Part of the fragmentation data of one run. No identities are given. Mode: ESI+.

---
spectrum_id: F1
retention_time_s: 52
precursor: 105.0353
mz: [105.032,105.070]
i: [1000,236]

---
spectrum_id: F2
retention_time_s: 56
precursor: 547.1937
mz: [337.105,233.079,338.106,339.111]
i: [1000,268,146,45]

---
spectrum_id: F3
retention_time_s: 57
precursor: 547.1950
mz: [337.104,338.109,233.079]
i: [1000,283,132]

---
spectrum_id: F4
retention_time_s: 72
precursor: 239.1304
mz: [163.066,163.033,105.035,105.027,95.089,163.111,164.081]
i: [1000,416,275,266,184,141,137]

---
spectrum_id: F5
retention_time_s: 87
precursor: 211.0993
mz: [149.060,105.036,211.100,149.010,148.893,125.989,150.071,194.095,175.145,197.012]
i: [1000,642,182,155,114,99,77,72,57,48]

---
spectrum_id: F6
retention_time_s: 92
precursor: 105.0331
mz: [105.034,105.001,105.015]
i: [1000,181,159]

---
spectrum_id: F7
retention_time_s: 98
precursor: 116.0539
mz: [116.052,99.026,86.400]
i: [1000,233,53]

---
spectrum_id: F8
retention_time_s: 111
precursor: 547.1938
mz: [337.104,338.107,337.059,233.082,339.112,234.076]
i: [1000,278,196,165,101,46]

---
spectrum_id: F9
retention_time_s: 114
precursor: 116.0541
mz: [116.054,93.037]
i: [1000,765]

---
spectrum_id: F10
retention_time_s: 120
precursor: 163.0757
mz: [163.078,105.019,105.039]
i: [1000,208,168]

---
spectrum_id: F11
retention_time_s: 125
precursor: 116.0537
mz: [116.053,93.038,75.035]
i: [1000,868,113]

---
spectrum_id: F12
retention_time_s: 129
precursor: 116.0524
mz: [116.052,111.049]
i: [1000,147]

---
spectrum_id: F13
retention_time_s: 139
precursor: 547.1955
mz: [337.107,338.105,233.074,338.047]
i: [1000,265,121,40]

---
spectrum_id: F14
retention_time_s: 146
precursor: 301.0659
mz: [233.073,283.043,177.094,245.015,265.114,285.143,249.188,272.166,299.131]
i: [1000,459,372,358,284,257,250,142,135]

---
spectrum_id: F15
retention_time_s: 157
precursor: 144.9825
mz: [121.965,144.986,122.020,122.005,121.940,123.967,122.081]
i: [1000,555,313,187,177,174,65]

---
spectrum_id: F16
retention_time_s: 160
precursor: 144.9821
mz: [144.985,121.968,121.945,122.014,125.992]
i: [1000,484,306,113,74]

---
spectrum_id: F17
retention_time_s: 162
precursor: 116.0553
mz: [116.052,87.083,93.037]
i: [1000,381,372]

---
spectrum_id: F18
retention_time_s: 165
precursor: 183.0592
mz: [159.965,123.064]
i: [1000,375]

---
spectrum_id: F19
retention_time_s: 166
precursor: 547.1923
mz: [337.105,338.108,233.077,337.048]
i: [1000,188,104,57]

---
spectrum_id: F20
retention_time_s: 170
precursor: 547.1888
mz: [337.102,338.106,233.078,339.111,338.022]
i: [1000,313,170,75,46]

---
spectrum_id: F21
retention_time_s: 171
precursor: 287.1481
mz: [287.146,215.124,285.137,207.221,268.002,143.085,271.158,212.963,175.086,133.089]
i: [1000,133,71,67,66,58,52,45,42,20]

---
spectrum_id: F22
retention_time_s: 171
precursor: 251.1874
mz: [251.187,117.093,175.139,175.109,117.046,111.106,123.103,135.102,133.084,149.031]
i: [1000,549,275,239,103,96,91,86,79,76]

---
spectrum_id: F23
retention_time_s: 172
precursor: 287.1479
mz: [149.125,137.096,201.087,215.124,267.059,220.938]
i: [1000,949,899,881,695,237]

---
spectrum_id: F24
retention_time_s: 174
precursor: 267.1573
mz: [267.158,249.140,149.059,265.139,245.058,251.176,265.230]
i: [1000,246,192,125,115,109,103]

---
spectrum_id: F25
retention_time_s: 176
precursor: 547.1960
mz: [337.104,338.108,233.078]
i: [1000,181,145]

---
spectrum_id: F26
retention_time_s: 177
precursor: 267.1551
mz: [267.158,163.075,265.146,245.048,231.096,157.035]
i: [1000,156,148,96,87,24]

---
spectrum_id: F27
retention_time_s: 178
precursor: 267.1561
mz: [233.230,160.124,185.106,249.132]
i: [1000,945,909,727]

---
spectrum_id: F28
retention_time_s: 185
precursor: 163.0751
mz: [105.020,101.092,89.065]
i: [1000,460,363]

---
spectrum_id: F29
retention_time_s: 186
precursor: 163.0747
mz: [105.037,163.072]
i: [1000,958]

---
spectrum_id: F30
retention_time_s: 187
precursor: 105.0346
mz: [105.035,105.062]
i: [1000,151]

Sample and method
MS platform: maXis
Sample: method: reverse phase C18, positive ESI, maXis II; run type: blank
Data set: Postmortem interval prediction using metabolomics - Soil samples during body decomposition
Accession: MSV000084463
